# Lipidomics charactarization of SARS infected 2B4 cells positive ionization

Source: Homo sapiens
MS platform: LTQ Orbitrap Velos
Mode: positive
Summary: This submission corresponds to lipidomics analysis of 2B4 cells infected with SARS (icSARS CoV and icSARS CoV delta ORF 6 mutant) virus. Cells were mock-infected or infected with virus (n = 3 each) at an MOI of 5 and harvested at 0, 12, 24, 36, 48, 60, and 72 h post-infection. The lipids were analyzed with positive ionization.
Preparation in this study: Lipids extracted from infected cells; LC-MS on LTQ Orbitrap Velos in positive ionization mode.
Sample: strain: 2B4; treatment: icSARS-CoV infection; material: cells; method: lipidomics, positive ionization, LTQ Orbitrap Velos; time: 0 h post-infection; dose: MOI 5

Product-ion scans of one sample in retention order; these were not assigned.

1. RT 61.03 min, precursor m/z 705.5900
m/e, relative abundance
183.9939, 1000
184.9397, 66
186.0666, 20
453.2415, 25
579.3787, 177
687.6044, 111
705.5975, 55

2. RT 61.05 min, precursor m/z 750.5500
m/e, relative abundance
183.9853, 87
185.0010, 22
266.3310, 21
359.2795, 81
361.2625, 176
364.2553, 1000
365.2292, 67
366.2812, 22
386.3237, 22
387.2685, 436
387.8965, 33
390.2746, 647
392.2576, 256
609.5643, 120
626.6432, 24
707.5308, 48
732.5676, 341

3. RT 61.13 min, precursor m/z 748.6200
m/e, relative abundance
184.0189, 1000
184.9939, 103
186.0176, 34
266.3134, 24
364.2594, 937
385.2369, 342
390.2625, 76
563.5157, 42
605.5547, 43
606.6719, 24
607.5672, 230
624.5925, 26
625.6123, 29
705.5961, 48
730.5104, 182
731.5978, 27

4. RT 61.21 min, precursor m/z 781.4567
m/e, relative abundance
184.0255, 48
339.9695, 112
389.3795, 437
392.2701, 46
393.3003, 38
407.3984, 1000
420.3964, 22
421.3736, 20
597.6003, 26
627.6522, 30
640.5875, 53
656.6332, 64
657.6608, 40
721.5158, 120
722.4940, 87
763.7149, 73
764.4411, 269

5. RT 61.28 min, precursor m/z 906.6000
m/e, relative abundance
184.0299, 1000
185.0137, 65
429.1481, 36
594.5540, 36
605.6888, 54
624.5261, 44
634.6703, 29
646.5933, 134
723.8505, 55
765.7345, 281
770.6574, 170
819.6570, 104
821.6585, 106
846.8670, 52
847.7378, 189
862.8375, 29
888.7163, 97
889.7404, 96

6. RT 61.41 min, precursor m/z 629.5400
m/e, relative abundance
145.0283, 26
163.0655, 25
175.1028, 25
201.1259, 27
203.1325, 29
264.2526, 32
267.2225, 57
269.2771, 32
271.1944, 115
289.2399, 60
327.3030, 26
341.2849, 1000
342.2716, 447
343.2879, 254
345.2802, 242
555.6087, 34
611.6265, 63
612.5312, 26

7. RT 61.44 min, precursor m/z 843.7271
m/e, relative abundance
184.0063, 1000
184.9758, 23
459.2579, 55
505.2115, 112
658.5683, 46
680.7222, 26
681.6714, 137
719.6823, 45
784.6579, 24
785.5746, 23
825.7194, 332
826.4824, 32

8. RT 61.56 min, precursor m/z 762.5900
m/e, relative abundance
184.0052, 1000
185.0051, 238
186.0053, 73
378.3116, 25
577.5281, 376
621.6433, 321
762.5890, 49

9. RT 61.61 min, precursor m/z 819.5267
m/e, relative abundance
184.0087, 797
185.0075, 129
186.0289, 26
321.9616, 134
445.4733, 552
463.4263, 1000
464.1860, 31
547.5331, 33
548.5011, 25
634.6150, 126
673.6477, 40
678.7391, 66
695.6813, 47
759.5598, 69
760.5638, 33
800.7630, 94
801.8884, 101
802.5643, 120

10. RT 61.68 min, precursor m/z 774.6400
m/e, relative abundance
184.0407, 1000
184.9258, 33
385.2310, 47
390.2867, 183
589.5490, 33
633.5892, 160
731.5591, 167
732.6993, 27
756.6697, 46

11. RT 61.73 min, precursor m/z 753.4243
m/e, relative abundance
339.9652, 159
361.3225, 569
362.2487, 263
364.2404, 184
365.2878, 155
379.3501, 928
389.4249, 57
390.3030, 88
391.3936, 45
392.2860, 1000
393.2963, 856
612.6326, 165
697.6089, 163
709.6072, 48
710.6288, 90
734.7827, 35
735.7079, 467
736.4635, 293

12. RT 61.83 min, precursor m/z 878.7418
m/e, relative abundance
97.1010, 21
101.0595, 34
109.1011, 21
111.0434, 56
129.0539, 47
146.9809, 46
184.0723, 1000
185.0803, 47
265.2502, 48
467.3313, 62
579.4585, 82
603.5321, 244
673.6507, 32
695.6300, 24
763.9263, 22
767.6090, 20
819.6171, 29

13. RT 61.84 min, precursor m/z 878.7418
m/e, relative abundance
467.3408, 23
579.4731, 714
603.5447, 1000
604.2048, 51
819.6646, 116
861.6395, 164

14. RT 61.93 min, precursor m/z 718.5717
m/e, relative abundance
184.0120, 1000
184.8168, 24
478.3297, 28
577.5413, 494
700.5668, 25

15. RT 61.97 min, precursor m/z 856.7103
m/e, relative abundance
184.0300, 1000
281.1290, 22
575.5361, 34
592.5505, 31
599.5212, 33
601.4570, 54
715.6843, 125
769.5647, 40
797.6021, 31
838.6922, 37
839.5540, 36

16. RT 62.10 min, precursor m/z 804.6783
m/e, relative abundance
184.0099, 1000
184.8683, 40
385.2694, 20
420.3384, 71
533.5121, 43
547.5206, 37
605.5567, 860
606.2562, 34
619.6296, 84
621.5276, 28
663.6866, 175
745.5175, 149
746.5954, 46
786.5008, 47
787.5363, 36

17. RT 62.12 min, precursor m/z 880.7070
m/e, relative abundance
184.0276, 1000
184.8311, 36
286.9532, 36
579.5533, 171
580.5800, 141
581.5933, 121
594.6249, 36
603.5889, 49
604.5987, 176
605.5855, 315
607.5855, 104
621.6195, 131
739.7723, 249
793.5228, 73
820.7068, 38
821.6808, 255
862.7712, 60
863.7913, 106

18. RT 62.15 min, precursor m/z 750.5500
m/e, relative abundance
184.0352, 74
266.2968, 26
359.2451, 83
361.2600, 193
364.2385, 1000
365.2684, 88
366.3502, 29
386.3744, 34
387.2972, 418
390.2672, 704
391.1732, 21
392.2759, 236
493.4948, 24
507.5359, 27
609.5801, 170
626.5161, 50
707.5532, 59
732.5728, 385

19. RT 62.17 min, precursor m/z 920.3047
m/e, relative abundance
207.0707, 134
221.1461, 306
280.9654, 271
295.0992, 498
369.1497, 570
517.2587, 53
582.6486, 99
638.7611, 52
737.7709, 188
783.6963, 136
784.7242, 1000
819.5294, 72
833.6547, 65
835.7792, 85
861.8154, 617
862.7364, 63
901.7432, 54
903.1588, 221

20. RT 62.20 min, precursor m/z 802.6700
m/e, relative abundance
184.0160, 1000
418.3307, 20
603.5699, 138
617.6177, 48
661.6398, 508
743.5560, 34
759.5455, 49
760.5917, 23
784.5918, 61
785.6486, 34

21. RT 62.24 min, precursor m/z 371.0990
m/e, relative abundance
91.0570, 133
149.0439, 56
217.1510, 49
267.0038, 52
268.9766, 91
285.0081, 1000
299.0613, 67
340.9783, 44
355.0691, 219
358.8957, 40
362.2560, 40

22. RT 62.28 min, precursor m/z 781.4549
m/e, relative abundance
184.0542, 124
340.0227, 137
389.4052, 414
390.3132, 51
392.3029, 123
393.3795, 116
407.3983, 1000
420.3422, 62
421.3595, 65
598.5920, 53
627.5748, 87
640.6784, 132
656.7196, 112
657.7337, 54
721.6102, 258
722.5417, 290
763.8209, 162
764.5277, 317

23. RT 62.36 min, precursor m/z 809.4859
m/e, relative abundance
184.0267, 202
339.9601, 126
417.4301, 427
435.4276, 1000
537.4882, 25
625.5361, 38
749.5323, 212
750.5569, 137
753.5115, 24
792.3199, 237

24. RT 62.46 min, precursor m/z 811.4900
m/e, relative abundance
183.9968, 536
339.9746, 136
341.9563, 114
417.4360, 496
418.4554, 257
419.4366, 447
435.4268, 1000
436.4474, 669
437.4583, 950
537.5140, 95
630.6451, 389
631.6562, 216
648.6425, 178
649.7484, 130
751.5334, 449
752.5387, 252
793.6779, 153
794.4685, 434

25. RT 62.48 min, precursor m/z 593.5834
m/e, relative abundance
113.1437, 94
127.0738, 182
141.0944, 262
155.0915, 271
169.1346, 271
183.1335, 304
197.1823, 359
211.1654, 320
225.2068, 273
239.2719, 289
281.2403, 586
297.2409, 416
309.2847, 309
319.3298, 543
337.3300, 1000
575.5436, 168
585.0131, 335
593.5774, 445

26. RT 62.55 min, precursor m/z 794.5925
m/e, relative abundance
184.0508, 913
457.3254, 37
521.5060, 97
523.5345, 180
535.5250, 51
537.5629, 65
549.5926, 100
614.6860, 59
648.7347, 50
652.6710, 42
653.5922, 1000
669.7455, 39
670.7654, 82
735.5816, 385
736.6317, 41
738.6567, 51
776.5089, 78
777.6669, 46

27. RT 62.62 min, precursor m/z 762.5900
m/e, relative abundance
184.0290, 1000
185.0182, 224
186.0234, 85
378.3227, 25
577.5631, 416
621.6142, 92

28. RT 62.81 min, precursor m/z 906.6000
m/e, relative abundance
184.0079, 1000
578.6364, 105
604.9489, 174
605.7133, 128
607.6458, 219
624.8657, 211
629.8824, 105
630.5845, 137
631.7480, 99
645.5690, 98
646.5588, 590
765.8562, 183
770.5519, 270
819.5330, 105
821.7155, 439
847.6555, 373
888.5825, 127
889.6479, 262

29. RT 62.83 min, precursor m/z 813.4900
m/e, relative abundance
184.0215, 554
184.9602, 37
207.9482, 95
419.4296, 59
436.4294, 54
437.4526, 122
605.6303, 53
606.6183, 43
627.6008, 139
628.5855, 1000
632.7571, 40
714.6611, 57
725.6183, 56
726.5433, 60
753.5690, 117
754.6346, 46
795.7346, 145
796.5293, 52

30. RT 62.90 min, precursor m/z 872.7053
m/e, relative abundance
184.0133, 1000
236.0834, 39
504.3741, 25
575.5919, 25
590.5237, 22
599.5696, 21
601.5803, 31
608.4307, 44
687.6791, 128
757.4986, 57
771.5263, 42
813.6485, 31
854.7420, 40
855.7311, 69

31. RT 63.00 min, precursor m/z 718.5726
m/e, relative abundance
183.9952, 1000
478.3613, 38
577.5274, 533
700.6000, 35

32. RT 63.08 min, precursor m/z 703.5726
m/e, relative abundance
184.0238, 1000
339.2381, 23
340.2834, 24
364.2348, 100
365.2268, 82
685.5653, 169

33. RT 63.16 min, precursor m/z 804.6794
m/e, relative abundance
184.0002, 1000
184.9919, 29
420.3234, 42
507.5044, 23
533.5377, 72
547.5326, 34
605.5706, 852
619.5618, 94
621.6608, 40
663.6369, 81
745.4767, 146
746.4869, 27
786.5644, 42
787.7175, 27

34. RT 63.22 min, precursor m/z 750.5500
m/e, relative abundance
184.0051, 60
185.1238, 21
266.2540, 33
359.2336, 63
361.2357, 165
364.2513, 1000
365.2515, 72
366.2510, 28
386.2696, 24
387.2653, 421
390.2642, 675
392.2832, 235
609.5336, 121
626.6002, 53
707.5396, 49
732.5494, 367
733.6403, 24

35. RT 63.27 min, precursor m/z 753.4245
m/e, relative abundance
339.9979, 96
361.3276, 412
362.2675, 268
364.3064, 200
365.2772, 111
379.3487, 625
389.2932, 47
390.3102, 127
392.2948, 1000
393.3013, 942
481.4824, 48
482.5073, 58
612.6605, 275
694.6849, 63
710.6784, 118
734.6788, 49
735.6572, 553
736.4536, 209

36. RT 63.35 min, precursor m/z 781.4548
m/e, relative abundance
184.0504, 134
340.0286, 114
389.4025, 462
392.2834, 143
393.3383, 148
407.4203, 1000
420.4331, 103
509.4943, 169
510.4852, 230
522.5663, 114
524.4896, 89
536.5738, 109
627.5837, 138
640.6300, 172
721.5107, 374
722.5332, 509
763.6911, 219
764.5344, 338

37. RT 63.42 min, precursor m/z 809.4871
m/e, relative abundance
184.0220, 296
184.9993, 31
340.0089, 132
417.4348, 456
435.4594, 1000
536.4850, 26
537.5865, 33
538.5328, 33
625.5485, 61
626.5812, 40
628.7309, 23
629.7433, 21
684.6823, 36
685.7652, 26
749.5612, 407
750.5612, 218
790.7552, 23
792.3220, 269

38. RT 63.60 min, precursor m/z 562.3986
m/e, relative abundance
279.2860, 106
280.3033, 80
300.1694, 95
325.3251, 75
390.3331, 93
418.2940, 75
475.1420, 313
478.5052, 115
480.4687, 78
502.3898, 88
503.3818, 88
507.2970, 73
526.5450, 111
532.5059, 85
541.0963, 78
544.4522, 1000
545.4935, 520
554.0406, 73

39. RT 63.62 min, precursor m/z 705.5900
m/e, relative abundance
184.0034, 1000
184.9289, 74
579.4454, 152
687.6237, 116

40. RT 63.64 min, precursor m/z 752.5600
m/e, relative abundance
361.2550, 240
364.2612, 181
365.3115, 33
389.3066, 82
390.2468, 35
391.2896, 27
392.2824, 1000
479.4910, 28
481.5546, 51
495.5126, 38
507.4684, 39
535.5082, 27
611.5865, 125
709.6588, 46
734.6215, 190
735.6972, 25

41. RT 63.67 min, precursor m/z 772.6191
m/e, relative abundance
184.0078, 1000
184.9053, 41
194.9369, 35
433.2104, 22
459.3192, 33
460.3520, 29
578.6412, 39
600.5550, 33
631.5827, 191
649.6839, 20
713.5170, 26
729.5436, 220
730.4968, 31
754.5886, 77
755.6165, 38

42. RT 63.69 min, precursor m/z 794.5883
m/e, relative abundance
183.9822, 989
459.2443, 52
495.4804, 95
509.4526, 90
521.4429, 180
523.5364, 487
535.4815, 192
537.4845, 165
549.5421, 187
551.5118, 78
614.6745, 61
653.5434, 1000
735.5380, 484
736.5639, 52
738.6219, 66
776.5055, 90
777.7173, 93
794.5852, 176

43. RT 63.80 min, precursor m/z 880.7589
m/e, relative abundance
553.4774, 27
579.5031, 511
581.5195, 136
605.5946, 1000
863.0660, 29
863.7560, 146

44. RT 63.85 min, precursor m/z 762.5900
m/e, relative abundance
184.0188, 1000
184.9984, 233
185.9801, 93
378.3550, 31
577.5576, 534
621.6166, 66
744.4619, 20

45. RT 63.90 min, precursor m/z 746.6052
m/e, relative abundance
184.0100, 1000
184.8721, 29
605.5716, 589
703.5052, 106

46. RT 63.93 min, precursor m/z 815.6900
m/e, relative abundance
184.0109, 1000
184.9888, 36
477.4083, 22
629.5490, 32
630.5782, 314
756.5407, 38
757.6805, 50
797.7150, 253
798.5994, 29
799.7434, 47
815.6988, 68

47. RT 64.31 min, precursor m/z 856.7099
m/e, relative abundance
184.0042, 1000
283.0011, 33
537.5277, 127
547.5147, 44
551.5076, 36
554.4949, 34
575.6024, 50
580.6155, 64
581.5540, 88
585.5245, 35
657.6662, 36
715.6747, 80
769.5873, 128
770.6427, 37
796.5872, 32
797.6580, 73
838.7671, 56
839.7761, 160

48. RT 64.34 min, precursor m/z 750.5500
m/e, relative abundance
184.0406, 55
266.2709, 36
359.2783, 72
361.2583, 172
364.2504, 1000
365.2193, 63
366.2298, 37
386.2789, 24
387.2939, 473
390.2649, 694
392.2935, 254
609.5349, 138
626.5474, 42
707.4857, 53
732.5881, 318

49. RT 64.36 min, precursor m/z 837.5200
m/e, relative abundance
184.0137, 33
339.9725, 103
445.4641, 513
463.4756, 1000
651.5362, 37
652.5698, 174
777.5540, 22
778.6501, 105
820.3751, 126

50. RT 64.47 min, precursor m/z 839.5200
m/e, relative abundance
339.9675, 150
340.9667, 64
341.9799, 96
445.4695, 504
446.4827, 467
447.4871, 463
463.4669, 941
464.4977, 889
465.4822, 1000
565.6160, 50
653.6594, 58
654.5892, 329
658.6815, 90
659.7223, 46
779.7122, 190
780.6841, 220
821.3908, 195
822.4822, 294

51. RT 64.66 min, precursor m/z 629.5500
m/e, relative abundance
145.1033, 23
163.1983, 28
173.0770, 25
175.1550, 26
189.1159, 23
203.1379, 36
267.1967, 53
271.1978, 81
289.1934, 67
327.2589, 22
341.2574, 1000
342.2699, 468
343.2868, 240
345.2530, 240
555.4989, 29
573.5015, 23
611.4856, 47
612.5015, 24

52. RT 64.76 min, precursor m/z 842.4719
m/e, relative abundance
184.0407, 157
267.2256, 54
285.1868, 87
392.2873, 204
420.3319, 69
451.4929, 107
495.4625, 175
521.5803, 121
523.4974, 1000
569.4496, 210
577.5392, 129
597.5162, 157
657.5861, 185
727.3821, 53
782.6576, 108
783.6393, 105
824.7789, 141
825.7433, 619

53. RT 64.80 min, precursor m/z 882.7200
m/e, relative abundance
183.9965, 496
283.0135, 300
535.5058, 234
536.4861, 268
537.5155, 204
561.5786, 108
600.6458, 120
601.6381, 137
621.5889, 113
622.5143, 750
623.5856, 474
795.5273, 279
796.5252, 121
797.7192, 201
823.7386, 243
847.6633, 108
864.6992, 234
865.7301, 1000

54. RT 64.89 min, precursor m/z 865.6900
m/e, relative abundance
197.0363, 698
198.1202, 326
463.3631, 340
473.5432, 162
491.6006, 267
509.3159, 179
577.4527, 153
669.6031, 295
680.6268, 206
729.4863, 155
734.7448, 223
741.6392, 171
780.6515, 285
783.7015, 436
806.6697, 1000
833.7827, 557
834.7725, 224
847.7426, 623

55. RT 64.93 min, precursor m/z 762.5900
m/e, relative abundance
184.0235, 1000
185.0048, 236
186.0074, 94
378.2720, 35
577.5518, 358
621.5995, 31
744.5833, 23

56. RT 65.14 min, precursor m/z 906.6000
m/e, relative abundance
184.0594, 68
283.0849, 79
286.9680, 60
561.5794, 433
577.6310, 72
605.8614, 110
607.6330, 165
609.4584, 66
623.4928, 65
633.6534, 54
646.5281, 269
649.5471, 83
650.6282, 61
770.5942, 156
821.5470, 355
847.7877, 1000
888.7556, 149
889.7573, 489

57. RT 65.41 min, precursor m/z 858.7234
m/e, relative abundance
184.0011, 1000
184.9302, 51
282.9516, 197
549.4996, 63
559.5032, 156
561.5468, 146
573.5663, 162
577.5450, 71
587.5157, 199
599.6088, 112
601.5963, 66
603.5586, 231
673.5679, 97
696.6776, 54
717.6871, 198
771.5690, 87
841.0043, 62
841.7668, 309

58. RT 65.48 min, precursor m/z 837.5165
m/e, relative abundance
184.0014, 127
339.9349, 95
445.4680, 497
463.4882, 1000
537.5021, 68
538.5504, 46
551.5842, 65
563.5338, 78
564.5508, 105
565.5465, 85
566.6489, 60
577.5804, 62
651.6233, 84
652.5984, 809
777.6407, 99
778.6425, 439
819.7571, 63
820.5519, 148

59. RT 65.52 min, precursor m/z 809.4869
m/e, relative abundance
183.9856, 578
417.4247, 348
435.4196, 848
523.5036, 124
535.4642, 187
536.4931, 253
537.4961, 473
538.5116, 521
549.5328, 154
550.5805, 205
551.4880, 129
552.4835, 144
625.5374, 140
626.5806, 156
749.5410, 992
750.5452, 1000
791.9387, 189
792.5671, 245

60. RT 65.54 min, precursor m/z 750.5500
m/e, relative abundance
184.0185, 53
266.2719, 32
359.3126, 58
361.2691, 176
364.2464, 1000
365.2688, 57
366.3334, 36
387.2827, 449
390.2709, 675
392.2957, 228
609.6316, 136
626.5817, 46
707.5891, 58
732.6050, 349

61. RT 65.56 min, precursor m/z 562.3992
m/e, relative abundance
149.0559, 76
217.2639, 67
237.2712, 84
238.1546, 73
245.2319, 68
246.2939, 70
255.2985, 152
279.2246, 104
280.2873, 125
307.2083, 106
312.3019, 110
324.2100, 177
325.2940, 98
436.9124, 71
502.7064, 138
544.5955, 1000
545.3882, 341
553.4549, 97

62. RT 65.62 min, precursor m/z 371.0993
m/e, relative abundance
91.0570, 183
149.0441, 102
151.0408, 36
167.0545, 55
266.9973, 63
268.9769, 90
281.0499, 52
283.0464, 22
285.0081, 1000
299.0600, 107
301.0573, 35
355.0677, 87

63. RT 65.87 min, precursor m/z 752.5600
m/e, relative abundance
361.2604, 274
364.2775, 174
365.2796, 25
389.3862, 92
390.2796, 53
391.3335, 23
392.3003, 1000
611.5786, 128
693.4724, 21
709.6008, 33
717.6952, 23
734.6518, 324
735.7100, 23

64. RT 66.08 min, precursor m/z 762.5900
m/e, relative abundance
184.0179, 1000
185.0010, 259
186.0016, 87
378.2891, 27
577.5473, 411
621.5861, 32
744.6541, 27

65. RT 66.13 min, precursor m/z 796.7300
m/e, relative abundance
184.0645, 84
459.2867, 99
495.4963, 173
496.4952, 478
497.5059, 444
521.5212, 129
522.5173, 464
523.5253, 736
524.5360, 350
525.5262, 427
549.5425, 192
550.5463, 720
551.5563, 1000
578.5951, 171
579.5767, 261
655.6150, 78
737.5782, 106
779.7443, 247

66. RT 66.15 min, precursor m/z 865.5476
m/e, relative abundance
339.9626, 106
473.4976, 652
491.4963, 1000
806.6669, 28
848.3668, 145

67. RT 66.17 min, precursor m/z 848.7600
m/e, relative abundance
547.4913, 175
548.4974, 481
549.4972, 739
550.4879, 191
551.5220, 244
563.5240, 41
574.5021, 66
575.5291, 412
576.5305, 661
577.5338, 1000
601.5475, 39
602.5333, 165
603.5399, 250
604.5533, 65
605.5480, 75
813.7402, 54
830.7015, 85
831.7650, 526

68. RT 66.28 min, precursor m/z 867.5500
m/e, relative abundance
333.3207, 22
339.9553, 101
341.0023, 54
341.9934, 62
473.5196, 472
474.5180, 313
475.5253, 594
491.5156, 786
492.5135, 526
493.5129, 1000
585.6347, 22
782.6240, 161
807.7143, 29
808.6575, 49
849.7326, 78
850.5563, 233

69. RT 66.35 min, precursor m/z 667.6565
m/e, relative abundance
283.2816, 211
284.3153, 119
309.3197, 101
311.3655, 160
313.3227, 69
341.6741, 95
472.0908, 66
526.5151, 96
543.5952, 545
544.6184, 489
546.8992, 79
610.4983, 241
611.4653, 551
631.6832, 88
649.7672, 1000
650.7197, 138
659.1141, 682
660.0014, 76

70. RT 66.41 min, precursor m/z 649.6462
m/e, relative abundance
141.0651, 227
155.0996, 303
169.1852, 300
183.1505, 332
197.0998, 390
211.2199, 351
225.1826, 313
239.1848, 434
253.2849, 386
257.3066, 122
267.2401, 294
281.2892, 230
297.2382, 523
337.3427, 611
375.3917, 742
393.4037, 1000
593.5019, 209
631.7160, 466

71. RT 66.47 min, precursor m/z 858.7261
m/e, relative abundance
184.0215, 1000
283.0032, 199
537.5091, 266
549.5167, 157
561.4730, 66
563.5054, 94
573.5953, 64
577.5455, 182
585.6079, 126
589.5356, 89
599.5359, 169
603.5976, 99
673.6048, 85
717.8217, 113
771.6367, 58
799.5804, 55
823.8440, 70
841.7773, 455

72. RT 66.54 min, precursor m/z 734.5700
m/e, relative abundance
183.9986, 1000
184.9832, 54
186.0207, 22
406.3930, 20
463.3760, 85
701.6214, 137
716.5659, 47
717.6451, 138
719.5868, 35

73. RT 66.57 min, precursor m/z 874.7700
m/e, relative abundance
549.5338, 48
550.5261, 77
551.5218, 82
573.5058, 79
574.5379, 222
575.5222, 373
576.5329, 193
577.5416, 255
578.6094, 51
579.5572, 59
600.5550, 119
601.5496, 256
602.5345, 154
603.5503, 252
605.5736, 50
629.6565, 62
839.7991, 149
857.7883, 1000

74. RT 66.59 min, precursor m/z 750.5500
m/e, relative abundance
184.0486, 51
266.2639, 34
359.3071, 54
361.2591, 192
364.2476, 1000
365.1945, 79
366.2900, 31
386.2916, 39
387.2970, 436
390.2610, 697
392.3003, 207
609.5522, 148
626.5758, 61
707.6379, 47
732.5840, 328
733.6531, 24
